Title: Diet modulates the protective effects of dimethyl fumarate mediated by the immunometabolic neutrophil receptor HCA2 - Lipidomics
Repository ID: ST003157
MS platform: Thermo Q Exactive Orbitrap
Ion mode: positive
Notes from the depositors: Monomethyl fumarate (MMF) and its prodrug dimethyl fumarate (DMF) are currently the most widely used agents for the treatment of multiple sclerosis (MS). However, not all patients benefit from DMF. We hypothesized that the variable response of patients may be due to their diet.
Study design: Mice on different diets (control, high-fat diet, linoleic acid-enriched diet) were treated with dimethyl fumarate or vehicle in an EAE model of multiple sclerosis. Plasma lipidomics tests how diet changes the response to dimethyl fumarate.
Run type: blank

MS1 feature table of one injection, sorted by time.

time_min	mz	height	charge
6.70	425.363	8.2e4	1
6.70	583.414	3.9e4	1
6.70	1208.802	2.7e4	1
6.70	1229.729	2.1e4	1
6.77	1215.772	1.2e5	1
6.77	1210.817	6.5e4	1
6.80	485.303	4.9e4	1
6.80	449.361	3.0e4	1
6.80	893.686	2.5e4	1
6.80	565.372	2.2e4	1
6.82	458.400	5.6e4	1
6.82	424.321	2.2e4	1
6.84	1247.761	1.1e5	1
6.84	1242.807	8.1e4	1
6.84	1231.758	7.4e4	1
6.84	443.311	4.8e4	1
6.96	1263.745	3.3e4	1
6.99	800.591	5.1e4	-
6.99	1258.800	2.3e4	1
6.99	891.568	2.3e4	1
7.01	628.614	3.1e4	1
7.03	823.579	7.5e4	1
7.05	355.283	7.0e4	1
7.05	610.184	3.3e4	-
7.05	594.921	2.3e4	-
7.05	568.471	2.3e4	-
7.08	1208.796	1.1e5	1
7.08	939.593	1.0e5	1
7.08	1213.749	9.7e4	1
7.08	1283.752	5.3e4	1
7.08	955.566	5.0e4	1
7.08	546.488	4.4e4	1
7.08	472.902	2.6e4	-
7.08	1419.725	2.4e4	1
7.08	778.225	2.1e4	-
7.11	1226.805	2.0e5	1
7.11	1252.832	5.4e4	1
7.11	537.353	4.5e4	1
7.11	1229.727	4.3e4	1
7.11	327.251	3.0e4	-
7.11	1175.775	2.3e4	1
7.17	1247.738	6.1e4	1
7.17	964.526	2.9e4	1
7.19	896.538	1.4e5	1
7.19	415.221	4.2e4	1
7.19	790.247	2.2e4	1
7.24	366.373	7.3e4	1
7.26	388.355	2.8e4	1
7.28	553.390	5.5e4	1
7.28	605.403	2.6e4	1
7.28	600.448	2.6e4	1
7.28	531.408	2.4e4	-
7.32	823.582	7.2e4	1
7.37	550.448	5.5e4	1
7.37	800.594	4.9e4	-
7.37	340.358	3.5e4	1
7.37	891.570	2.6e4	1
7.37	1224.796	2.5e4	1
7.42	1212.797	1.6e5	1
7.42	1217.752	1.0e5	1
7.42	461.360	4.5e4	-
7.42	1233.722	4.2e4	1
7.44	924.274	1.5e5	1
7.44	394.347	2.7e4	1
7.48	441.335	6.1e4	1
7.48	859.682	5.5e4	1
7.48	457.309	4.4e4	1
7.48	405.335	2.1e4	-
7.51	760.204	1.7e5	1
7.51	1237.794	4.8e4	1
7.58	738.650	1.6e5	1
7.58	760.632	3.9e4	1
7.67	1215.775	3.7e4	1
7.70	809.687	2.5e5	1
7.70	514.412	1.6e5	1
7.70	700.237	1.0e5	1
7.70	497.385	8.8e4	1
7.70	831.670	5.2e4	1
7.70	465.359	3.3e4	1
7.70	525.417	2.8e4	1
7.70	610.579	2.4e4	1
7.70	594.475	2.1e4	1
7.80	607.394	9.6e4	1
7.80	629.376	8.3e4	1
7.80	640.590	4.0e4	1
7.80	551.331	2.3e4	1
7.85	623.388	9.8e4	-
7.85	645.371	2.9e4	1
7.90	1194.822	2.4e4	1
7.90	1215.758	2.3e4	-
7.92	679.450	3.8e4	1
7.92	701.433	2.1e4	1
7.94	725.584	7.6e4	1
7.94	747.704	2.9e4	1
7.97	746.614	5.5e4	1
7.99	724.632	2.3e5	1
7.99	545.457	4.1e4	1
7.99	644.492	2.8e4	-
8.01	624.394	1.7e5	1
8.01	474.313	1.6e5	1
8.01	567.439	1.1e5	1
8.01	645.487	1.0e5	1
8.01	518.961	1.0e5	2
8.01	1036.915	8.5e4	1
8.01	562.483	3.5e4	1
8.01	631.496	3.2e4	1
8.01	649.446	3.1e4	1
8.01	477.393	2.7e4	-
8.01	418.250	2.5e4	-
8.03	853.848	4.9e4	1
8.06	590.598	5.0e4	1
8.06	537.166	2.3e4	-
8.10	766.642	2.1e4	-
8.13	780.642	2.2e4	-
8.17	556.533	4.0e4	1
8.22	630.489	2.2e4	-
8.25	645.347	4.7e4	-
8.25	713.468	2.7e4	-
8.25	767.630	2.4e4	-
8.25	511.376	2.3e4	-
8.27	495.265	5.6e4	1
8.27	624.417	5.1e4	-
8.29	691.485	7.0e4	-
8.31	512.917	6.4e4	-
8.33	1213.728	1.9e5	1
8.33	1184.741	1.0e5	1
8.33	430.914	9.7e4	-
8.33	634.874	6.3e4	-
8.33	648.890	6.1e4	-
8.33	716.879	5.4e4	-
8.33	622.889	5.4e4	-
8.33	566.889	5.2e4	-
8.33	276.194	4.4e4	-
8.33	540.889	4.1e4	-
8.36	1267.754	1.9e5	1
8.36	1195.675	1.7e5	-
8.36	298.699	9.5e4	-
8.36	1403.728	8.2e4	1
8.36	298.950	7.5e4	-
8.36	580.905	4.9e4	-
8.36	852.851	4.7e4	-
8.36	299.938	4.6e4	-
8.36	300.189	4.3e4	-
8.36	371.160	4.1e4	-
8.36	736.628	4.0e4	-
8.36	758.218	3.7e4	-
8.36	259.089	3.7e4	-
8.36	506.898	2.8e4	-
8.36	303.931	2.8e4	-
8.36	512.413	2.7e4	-
8.36	438.912	2.6e4	-
8.38	1222.842	1.4e5	1
8.38	1257.724	9.0e4	-
8.38	498.901	7.0e4	-
8.38	1284.743	6.8e4	1
8.38	488.870	5.9e4	-
8.38	675.349	4.9e4	-
8.38	702.864	4.7e4	-
8.38	316.953	2.8e4	-
8.41	838.835	4.3e4	-
8.41	288.920	3.3e4	-
8.43	1235.838	2.2e5	-
8.43	1214.473	1.7e5	1
8.43	795.656	1.6e5	1
8.43	444.929	1.0e5	-
8.43	1282.460	1.0e5	1
8.43	1204.444	7.8e4	1
8.43	1042.448	6.8e4	-
8.43	608.416	5.9e4	-
8.43	974.461	5.3e4	-
8.43	1110.435	4.3e4	-
8.43	990.453	4.2e4	-
8.43	475.130	3.9e4	-
8.46	610.537	2.4e5	-
8.46	959.514	2.4e5	1
8.46	1146.486	2.3e5	1
8.46	1000.483	1.8e5	-
8.46	851.549	1.6e5	-
8.46	873.531	1.6e5	-
8.46	1024.527	1.3e5	1
8.46	1068.470	1.2e5	1
8.46	1705.105	1.2e5	-
8.46	1726.081	1.2e5	1
8.46	846.594	1.1e5	-
8.46	1682.122	1.1e5	-
8.46	1136.457	1.1e5	-
8.46	956.540	1.0e5	1
8.46	936.506	9.1e4	-
8.46	1002.482	8.8e4	-
8.46	1027.500	8.8e4	1
8.46	941.518	6.0e4	-
8.46	1218.458	5.4e4	-
8.46	1072.482	5.1e4	-
8.46	1350.446	4.3e4	-
8.46	554.905	3.2e4	-
8.48	1092.513	1.1e5	-
8.48	1210.809	9.8e4	1
8.48	1228.488	7.4e4	-
8.48	1296.475	7.4e4	-
8.48	868.522	6.1e4	-
